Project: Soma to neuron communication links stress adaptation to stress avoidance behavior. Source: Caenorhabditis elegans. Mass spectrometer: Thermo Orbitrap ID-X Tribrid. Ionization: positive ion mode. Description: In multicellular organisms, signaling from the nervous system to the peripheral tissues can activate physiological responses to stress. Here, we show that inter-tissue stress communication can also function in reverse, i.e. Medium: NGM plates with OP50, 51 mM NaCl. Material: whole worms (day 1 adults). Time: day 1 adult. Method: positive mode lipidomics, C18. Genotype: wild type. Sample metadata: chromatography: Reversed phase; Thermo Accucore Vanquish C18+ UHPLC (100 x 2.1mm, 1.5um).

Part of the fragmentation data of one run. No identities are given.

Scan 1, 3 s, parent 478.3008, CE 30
Tall (above 40% of base peak): 70.9836,97.0645,113.0598,147.1725,247.1961,282.9286

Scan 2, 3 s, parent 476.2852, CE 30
Tall (above 40% of base peak): 88.1121,99.0437,271.1777,342.1840

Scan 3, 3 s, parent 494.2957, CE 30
Tall (above 40% of base peak): 68.9969,97.0642,99.0440,186.8749

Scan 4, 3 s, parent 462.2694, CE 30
Tall (above 40% of base peak): 83.9879,88.1125,97.0644,99.0442,102.1282,116.9059,172.1667,314.7637

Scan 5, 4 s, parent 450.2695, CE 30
Tall (above 40% of base peak): 88.1119,113.0595 | Medium (10-40%): 56.9794,99.0439

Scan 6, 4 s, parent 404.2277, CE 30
Tall (above 40% of base peak): 88.1119,97.0644,99.0442 | Medium (10-40%): 67.9964,185.2260

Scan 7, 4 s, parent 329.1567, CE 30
Tall (above 40% of base peak): 59.0605,106.8758,111.1275,329.1567

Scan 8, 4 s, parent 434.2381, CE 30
Tall (above 40% of base peak): 59.0602,74.0963,75.9680,88.1119,97.0648,99.0440,169.0850,178.2122,179.0517

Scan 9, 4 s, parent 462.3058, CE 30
Tall (above 40% of base peak): 59.0603,88.1120,99.0443,102.1275 | Medium (10-40%): 90.9244

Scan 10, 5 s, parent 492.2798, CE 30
Tall (above 40% of base peak): 88.1120,97.0651,99.0445,139.9159,377.9147

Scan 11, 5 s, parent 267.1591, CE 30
Tall (above 40% of base peak): 54.9315,123.0803,169.0855,267.1569

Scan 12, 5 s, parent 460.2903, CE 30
Tall (above 40% of base peak): 88.1120,109.0649 | Medium (10-40%): 73.0027,196.8429

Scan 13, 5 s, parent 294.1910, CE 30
Tall (above 40% of base peak): 62.5460,84.5535,116.8909,134.3321,138.9970

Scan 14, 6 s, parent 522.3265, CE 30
Tall (above 40% of base peak): 77.0546,83.1114,88.1117,97.0660,104.1405,451.9938

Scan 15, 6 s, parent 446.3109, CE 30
Tall (above 40% of base peak): 74.9829,88.1119,292.8847 | Medium (10-40%): 93.0429,102.1275,228.0002,408.2796

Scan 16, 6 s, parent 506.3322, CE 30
Tall (above 40% of base peak): 88.1118 | Medium (10-40%): 325.1423,398.9928,488.2458

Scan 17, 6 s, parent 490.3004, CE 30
Tall (above 40% of base peak): 59.0605,88.1117,378.6861 | Medium (10-40%): 113.0595

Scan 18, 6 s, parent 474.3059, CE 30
Tall (above 40% of base peak): 60.8122,88.1117,231.5606,281.1299

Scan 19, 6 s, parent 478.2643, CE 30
Tall (above 40% of base peak): 52.0176,69.9752,88.1120,97.0650,99.0435,130.8789,225.2030,301.1315,356.0161,400.4380

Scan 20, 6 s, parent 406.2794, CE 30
Tall (above 40% of base peak): 88.1122,113.0602 | Medium (10-40%): 77.8738,355.8853

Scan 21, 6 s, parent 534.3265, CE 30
Tall (above 40% of base peak): 59.0600,77.5194,88.1118,89.7717,138.2780,228.2904

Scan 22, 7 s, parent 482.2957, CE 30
Tall (above 40% of base peak): 64.9447,88.1120,99.0436,123.0804,133.0858

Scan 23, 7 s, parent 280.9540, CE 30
Tall (above 40% of base peak): 104.9919 | Medium (10-40%): 50.9022

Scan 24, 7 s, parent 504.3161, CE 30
Tall (above 40% of base peak): 62.0802,87.0765,88.1120,97.0649

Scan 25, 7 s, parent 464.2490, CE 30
Tall (above 40% of base peak): 52.2520,55.8171,79.2106,88.1120,97.0650,157.8601,339.4839

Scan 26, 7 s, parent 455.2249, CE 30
Tall (above 40% of base peak): 50.2336,107.4329,193.0820,256.6124,354.9211

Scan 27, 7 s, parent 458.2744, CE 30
Tall (above 40% of base peak): 68.9889,88.1121,104.9924,123.0805,196.9779

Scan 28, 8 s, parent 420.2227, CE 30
Tall (above 40% of base peak): 59.0601,94.8790,99.0435,113.0591

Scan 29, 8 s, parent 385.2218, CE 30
Tall (above 40% of base peak): 88.1119,97.0648,109.0648,123.0418,183.0430,183.0634,201.1562,246.7739,255.1204,291.6796

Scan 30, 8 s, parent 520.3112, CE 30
Tall (above 40% of base peak): 57.6317,73.4770,88.1120,97.0649,102.1278,140.6322,171.2650

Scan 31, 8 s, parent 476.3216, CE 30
Tall (above 40% of base peak): 59.0602,88.1118,95.0629,97.0646,102.1277,113.0592,123.0809,220.7540,329.7530,338.3309

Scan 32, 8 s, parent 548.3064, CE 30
Tall (above 40% of base peak): 88.1121 | Medium (10-40%): 73.9267,212.7716

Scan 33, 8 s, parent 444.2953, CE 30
Tall (above 40% of base peak): 88.1119 | Medium (10-40%): 50.3264,50.4084,52.8483,54.7746,61.5467,67.5336,97.0650,195.0782,205.7004

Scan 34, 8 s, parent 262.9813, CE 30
Tall (above 40% of base peak): 104.9924,123.0796,169.0860,179.9522

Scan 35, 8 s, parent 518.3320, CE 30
Tall (above 40% of base peak): 62.3910,63.4893,88.1122,101.2229,125.7773,174.5873,181.7333,189.0332

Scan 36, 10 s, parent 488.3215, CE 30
Tall (above 40% of base peak): 88.1122 | Medium (10-40%): 54.8422,67.4799,74.0963,86.9007

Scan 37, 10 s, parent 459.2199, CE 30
Tall (above 40% of base peak): 59.0602,99.8627,279.7118,338.7834

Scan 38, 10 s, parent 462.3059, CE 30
Tall (above 40% of base peak): 88.1119,102.1273,280.5107 | Medium (10-40%): 51.3384,55.2147,56.1856,93.9600

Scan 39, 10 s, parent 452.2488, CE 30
Tall (above 40% of base peak): 64.6976,65.4191,66.1472,69.7710,97.0645,99.0436,110.6328,154.3722,290.4245

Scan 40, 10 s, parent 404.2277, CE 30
Tall (above 40% of base peak): 88.1120 | Medium (10-40%): 85.9932,97.0651,123.0809,273.7317

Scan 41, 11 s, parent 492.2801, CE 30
Tall (above 40% of base peak): 88.1118,95.0658,363.1720,375.1115

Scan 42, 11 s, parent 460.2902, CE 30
Tall (above 40% of base peak): 80.0026,88.1120,102.1274,215.9138

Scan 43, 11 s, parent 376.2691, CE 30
Tall (above 40% of base peak): 51.9827,74.0968,88.1118,97.0646,99.0447,113.0598,123.0803,308.9978

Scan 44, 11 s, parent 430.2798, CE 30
Tall (above 40% of base peak): 88.1120 | Medium (10-40%): 70.8683,371.1287

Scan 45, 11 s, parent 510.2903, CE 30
Tall (above 40% of base peak): 94.0106,118.8345,177.9091,318.6667

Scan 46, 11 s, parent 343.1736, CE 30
Tall (above 40% of base peak): 88.1122,99.1608,123.0798

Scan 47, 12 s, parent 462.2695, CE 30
Tall (above 40% of base peak): 88.1120,99.0441,101.0598,102.1280,115.0750,123.0800 | Medium (10-40%): 70.1045,97.0648,157.0856,238.1047

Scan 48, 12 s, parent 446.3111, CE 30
Tall (above 40% of base peak): 88.1120 | Medium (10-40%): 222.1271,356.9263,402.3136,407.8930

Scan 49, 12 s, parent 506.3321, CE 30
Tall (above 40% of base peak): 88.1120,97.0648,99.0435 | Medium (10-40%): 125.8405

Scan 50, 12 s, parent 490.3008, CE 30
Tall (above 40% of base peak): 88.1121 | Medium (10-40%): 59.0603,396.0847,435.8019

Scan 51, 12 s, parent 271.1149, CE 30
Tall (above 40% of base peak): 64.0517,83.0790,101.0599,134.0738,157.8746,188.9024

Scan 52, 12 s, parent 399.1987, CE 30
Tall (above 40% of base peak): 53.0606,88.1115,97.2511,117.4044

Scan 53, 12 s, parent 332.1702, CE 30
Tall (above 40% of base peak): 62.9860,67.0062,88.1124,101.0595,134.0158,169.0860

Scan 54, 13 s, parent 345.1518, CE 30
Tall (above 40% of base peak): 88.1115,123.0415,175.2065,271.1154

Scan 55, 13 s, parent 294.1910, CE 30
Tall (above 40% of base peak): 56.4423,70.1702,73.8150,78.5230,158.6608,184.6892,219.8905,255.9769,266.7871

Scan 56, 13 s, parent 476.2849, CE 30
Tall (above 40% of base peak): 102.1279,175.0410,320.9530,332.2766,348.7104

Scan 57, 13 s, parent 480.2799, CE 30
Tall (above 40% of base peak): 71.9900,97.0647,228.2881,365.6810

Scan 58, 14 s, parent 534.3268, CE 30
Tall (above 40% of base peak): 60.8201,72.4484,88.1117,182.7877

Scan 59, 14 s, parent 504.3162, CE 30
Tall (above 40% of base peak): 59.0606,88.1118,97.0648,130.9046

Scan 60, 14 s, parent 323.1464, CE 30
Tall (above 40% of base peak): 67.6014,85.0229,115.4279,144.7218,166.7936,199.4953,323.1437
